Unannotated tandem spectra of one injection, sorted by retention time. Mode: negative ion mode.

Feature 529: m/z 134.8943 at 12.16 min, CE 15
strong (>30%): 75.008 134.896
medium (5-30%): 100.123 99.924

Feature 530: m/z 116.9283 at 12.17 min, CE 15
strong (>30%): 116.925

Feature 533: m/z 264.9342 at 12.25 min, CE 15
strong (>30%): 165.978 134.010 144.044 112.015 99.928 192.083 99.924
medium (5-30%): 209.070 142.929 167.919 176.079 134.004

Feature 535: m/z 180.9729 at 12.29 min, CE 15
strong (>30%): 124.943 109.008 155.035

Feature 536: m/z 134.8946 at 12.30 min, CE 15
strong (>30%): 120.060 134.894 99.926

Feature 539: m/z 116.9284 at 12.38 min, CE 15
strong (>30%): 99.925 100.200
medium (5-30%): 79.282

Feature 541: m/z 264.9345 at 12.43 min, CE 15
strong (>30%): 96.960 217.957 99.116 124.010 134.006 119.049 239.094 112.984 224.979
medium (5-30%): 167.974 165.981 199.851 83.049 217.977 110.063 166.980 155.035

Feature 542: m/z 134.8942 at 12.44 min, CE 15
strong (>30%): 100.927 73.848

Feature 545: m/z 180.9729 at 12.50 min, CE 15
strong (>30%): 107.061 154.014 137.011 137.994 106.981

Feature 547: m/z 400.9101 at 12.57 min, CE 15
strong (>30%): 112.985 332.195 263.126
medium (5-30%): 334.900 217.978 124.019 97.992 262.123 274.966 182.129 220.974 234.089 200.099 235.126 205.047

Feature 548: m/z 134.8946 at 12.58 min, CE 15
strong (>30%): 99.926 134.895
medium (5-30%): 50.094

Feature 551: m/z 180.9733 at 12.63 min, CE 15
strong (>30%): 56.023
medium (5-30%): 57.937 119.052 166.982

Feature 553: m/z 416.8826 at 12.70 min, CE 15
strong (>30%): 112.985 281.249 333.199 114.989 270.304 369.305 285.995 116.927 277.029 220.938 166.999 398.313 282.245 282.252
medium (5-30%): 372.139 291.903 289.977 116.029 129.974 267.852 332.195 100.935 266.079 221.084

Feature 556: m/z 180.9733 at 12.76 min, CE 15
strong (>30%): 153.010 78.791 92.004
medium (5-30%): 96.402

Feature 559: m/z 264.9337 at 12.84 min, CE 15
strong (>30%): 166.983 223.003 194.062 118.036 120.052 134.008 200.991 225.091 57.948 96.958 172.991 178.990 187.034 241.070 62.959

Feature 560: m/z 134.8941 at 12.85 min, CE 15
strong (>30%): 68.026 76.850 93.035 55.413

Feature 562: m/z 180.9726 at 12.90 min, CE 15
strong (>30%): 134.060 169.067 175.049 137.013
medium (5-30%): 107.049 109.017

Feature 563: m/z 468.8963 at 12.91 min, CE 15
strong (>30%): 112.986
medium (5-30%): 176.929 112.991 268.977 332.192 116.962 395.142 138.909 349.989 235.130 338.080 216.988 248.098 162.027 205.005 431.312 152.013 234.084 341.000 180.901 269.865 310.108 420.152 181.069 170.071 311.837

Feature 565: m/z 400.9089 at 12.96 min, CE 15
strong (>30%): 112.985
medium (5-30%): 158.010 221.082 159.044 84.990 333.034 332.197 163.040 344.924 273.188 209.151 308.099 220.107 299.008 264.124 147.004 362.983
weak (<5%): 336.981 111.045 267.082

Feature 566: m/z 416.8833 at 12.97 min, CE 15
strong (>30%): 112.986 281.250 249.273
medium (5-30%): 180.973 179.029 329.003 101.026 100.936 203.155 217.973 386.947 317.088 331.077 152.998 351.221 272.046 315.254 259.214 283.263 207.100 374.236 144.921

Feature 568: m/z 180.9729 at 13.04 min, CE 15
strong (>30%): 120.055 78.900

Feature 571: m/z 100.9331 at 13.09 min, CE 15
strong (>30%): 100.933 99.925

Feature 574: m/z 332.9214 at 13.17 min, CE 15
strong (>30%): 233.977 53.034 263.125 112.986 220.107 230.154 253.053 137.022 117.015 194.062 312.242 193.007 150.996 158.061 233.968 193.033
medium (5-30%): 297.895 254.055 265.051 131.020 297.133 134.060 293.014 235.127 265.045 253.044

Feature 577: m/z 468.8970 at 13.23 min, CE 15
strong (>30%): 112.986
medium (5-30%): 166.997 186.178 206.990 436.213 277.254
weak (<5%): 206.093 326.023 162.908 326.749 248.964 268.002 200.985 316.949

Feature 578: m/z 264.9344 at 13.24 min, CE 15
strong (>30%): 196.101 78.093 121.024 92.998 166.954 71.012 171.982 166.984 173.090 108.050 112.984 111.906 165.981 178.867
medium (5-30%): 134.009 183.857 165.971 180.058 166.959

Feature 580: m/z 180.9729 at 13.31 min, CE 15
strong (>30%): 137.013 112.189

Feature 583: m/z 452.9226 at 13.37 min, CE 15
strong (>30%): 112.985
medium (5-30%): 167.035 180.973 319.139 153.007
weak (<5%): 233.991 114.988 117.057 240.971 244.098

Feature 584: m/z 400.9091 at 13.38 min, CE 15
strong (>30%): 112.986 112.983
medium (5-30%): 266.957 186.048 108.018 111.047 152.049 167.066 236.095 194.971 121.066 167.034 196.016 273.145 333.062 171.988 237.116 114.048 188.946 243.029 145.997 180.968
weak (<5%): 128.035 139.074 171.099 199.003 367.217 333.182 193.049 234.981

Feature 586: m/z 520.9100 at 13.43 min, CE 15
strong (>30%): 152.997 174.956 327.233
medium (5-30%): 437.269 146.961 159.978 307.878 229.813 420.798 275.817 404.736 204.085 102.947 266.906 78.960 368.919 423.215 288.936 430.733 212.089 300.805 114.987 158.978 284.739 339.815 327.243 270.898 447.767 297.242 369.378 130.927 154.089 186.926 245.810 326.975 351.820

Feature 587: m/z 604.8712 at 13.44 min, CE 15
strong (>30%): 174.957 304.913 130.966 232.892
medium (5-30%): 218.911 114.987 130.930 276.880 415.157 282.830 352.060 323.021 322.888 561.150 412.758 461.236 152.999 150.996 473.707 362.810 419.259 434.741 502.203 178.952 229.975 305.920 418.206 175.961 102.931 358.780 187.110 277.928 468.046 143.930 538.801 102.935

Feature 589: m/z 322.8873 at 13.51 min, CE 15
strong (>30%): 183.011 130.966 153.020
medium (5-30%): 184.018 279.238 102.947 146.937 119.050 171.875 234.868 197.025 192.875 178.124 254.865 251.079 316.013 127.884 150.915 198.026 226.964 144.045 254.858 185.891 202.863 211.965 152.011 156.868 181.047 186.870 185.009 234.053 239.081 132.908 171.181 188.884 208.873

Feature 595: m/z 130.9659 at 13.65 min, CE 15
strong (>30%): 99.927

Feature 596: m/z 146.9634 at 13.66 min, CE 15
strong (>30%): 131.901

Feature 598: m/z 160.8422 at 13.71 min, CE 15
strong (>30%): 119.050 142.893 159.033 144.892

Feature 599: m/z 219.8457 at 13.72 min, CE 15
strong (>30%): 151.890 150.022 184.878 166.863 166.868 153.885 102.904
medium (5-30%): 154.947

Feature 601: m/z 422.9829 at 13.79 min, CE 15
strong (>30%): 343.027 422.984 121.029
medium (5-30%): 206.851 263.067 224.826 119.051 200.984 199.008 218.888 244.877 344.031 151.923 234.968 133.029 208.882 237.858 345.025 339.204 256.802 378.020 99.926 258.831 268.081 250.839 204.843 247.977 212.796 225.856 294.828 314.779
weak (<5%): 277.959 281.830 333.896 264.067 100.874

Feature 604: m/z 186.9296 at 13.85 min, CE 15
strong (>30%): 144.891 122.895 128.002 122.038 147.838

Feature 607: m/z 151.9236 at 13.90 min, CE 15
strong (>30%): 103.479 87.924

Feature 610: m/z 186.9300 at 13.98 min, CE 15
strong (>30%): 144.904 168.863

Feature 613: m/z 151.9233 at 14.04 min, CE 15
strong (>30%): 136.938

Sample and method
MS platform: Waters SYNAPT G2-S
